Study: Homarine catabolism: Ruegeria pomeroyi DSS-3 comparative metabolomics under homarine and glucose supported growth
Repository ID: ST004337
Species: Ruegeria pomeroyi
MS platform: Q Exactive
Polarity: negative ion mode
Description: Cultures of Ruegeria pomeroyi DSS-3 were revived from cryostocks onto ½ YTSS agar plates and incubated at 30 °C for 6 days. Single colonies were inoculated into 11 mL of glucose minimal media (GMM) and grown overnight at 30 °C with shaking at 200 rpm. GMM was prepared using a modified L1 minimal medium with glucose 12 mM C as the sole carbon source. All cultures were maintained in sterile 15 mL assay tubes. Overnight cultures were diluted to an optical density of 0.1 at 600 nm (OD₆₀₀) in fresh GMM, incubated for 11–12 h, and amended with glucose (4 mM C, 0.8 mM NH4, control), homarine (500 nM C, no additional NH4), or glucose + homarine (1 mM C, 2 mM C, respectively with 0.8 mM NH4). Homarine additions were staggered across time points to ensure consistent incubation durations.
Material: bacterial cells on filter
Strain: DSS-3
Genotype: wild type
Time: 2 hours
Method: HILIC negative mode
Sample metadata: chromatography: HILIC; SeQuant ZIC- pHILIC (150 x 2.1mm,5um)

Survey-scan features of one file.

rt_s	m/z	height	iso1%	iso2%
620	128.0091	3.8e4	-	-
620	207.0505	2.7e5	-	-
620	95.9749	2.2e5	-	-
620	239.1399	5.5e4	-	-
620	138.9696	5.2e4	-	-
622	68.9945	6.0e4	-	-
623	87.0075	1.0e5	-	-
623	301.9976	8.7e4	-	-
623	379.9751	6.2e4	-	-
623	165.0398	4.2e4	-	-
624	292.0163	1.3e5	-	-
624	195.0504	8.4e4	-	-
624	125.0345	6.5e4	-	-
624	127.0251	4.6e4	-	-
625	145.0510	3.5e5	-	-
625	65.0132	2.5e5	-	-
625	148.0506	2.2e5	-	-
625	110.0348	1.6e5	-	-
625	66.0085	1.3e5	-	-
625	111.0552	1.1e5	-	-
625	122.0348	1.0e5	-	-
625	71.0126	9.5e4	-	-
625	93.0082	8.1e4	-	-
625	149.0459	7.5e4	-	-
625	129.0910	7.4e4	-	-
625	113.0345	6.0e4	-	-
625	216.0885	5.3e4	-	-
625	146.0349	5.2e4	-	-
625	133.0590	5.1e4	-	-
625	103.0388	5.0e4	-	-
625	84.0272	4.5e4	-	-
625	82.0479	4.1e4	-	-
625	127.0502	4.1e4	-	-
625	174.0665	3.9e4	-	-
626	115.0025	3.2e5	-	-
626	173.0824	7.6e4	-	-
626	130.0272	5.9e4	-	-
626	134.0713	5.3e4	-	-
626	181.0710	4.4e4	-	-
626	161.0823	3.8e4	-	-
628	80.9639	4.1e5	-	-
628	136.0506	2.1e5	-	-
628	118.0399	1.8e5	-	-
628	61.0166	1.8e5	-	-
628	159.0666	1.6e5	-	-
628	172.0621	7.3e4	-	-
628	108.0555	6.5e4	-	-
628	167.0568	6.1e4	-	-
628	138.0299	5.5e4	-	-
628	108.0385	5.3e4	-	-
628	152.0456	4.8e4	-	-
628	160.0507	4.5e4	-	-
628	76.9868	4.4e4	-	-
628	272.8834	4.2e4	-	-
628	110.0428	4.1e4	-	-
628	185.0821	3.9e4	-	-
629	90.0085	5.8e4	-	-
629	170.9960	5.3e4	-	-
629	152.0343	5.0e4	-	-
629	146.0450	3.5e4	-	-
630	189.0874	4.1e5	-	-
631	288.1202	1.9e5	-	-
631	72.9919	4.7e4	-	-
631	225.0889	3.9e4	-	-
631	202.0729	3.7e4	-	-
632	168.0494	4.5e4	-	-
633	100.9844	1.5e5	-	-
633	234.9213	1.3e5	-	-
633	61.0260	5.6e4	-	-
633	87.0188	5.6e4	-	-
633	123.9852	3.5e4	-	-
634	174.9612	1.1e5	-	-
635	234.9321	1.3e5	-	-
635	312.8989	8.8e4	-	-
635	166.9565	5.0e4	-	-
636	203.0557	1.3e5	-	-
636	252.0737	9.5e4	-	-
636	134.9721	8.0e4	-	-
637	93.0333	1.5e5	-	-
637	199.1698	5.8e4	-	-
637	129.0295	3.9e4	-	-
638	233.9239	1.9e5	-	-
638	311.9017	1.2e5	-	-
638	193.0137	7.8e4	-	-
638	72.0079	6.0e4	-	-
638	74.9925	6.0e4	-	-
638	61.0064	4.1e4	-	-
639	61.0163	1.9e5	-	-
639	156.9432	1.7e5	-	-
640	162.9592	1.1e5	-	-
640	160.0507	5.4e4	-	-
640	210.9134	3.9e4	-	-
641	194.9393	3.2e5	-	-
641	61.0165	1.5e5	-	-
641	147.0289	7.9e4	-	-
641	144.9745	5.1e4	-	-
641	190.0727	4.5e4	-	-
642	237.0614	2.2e5	-	-
642	293.8911	7.4e4	-	-
642	204.9126	4.3e4	-	-
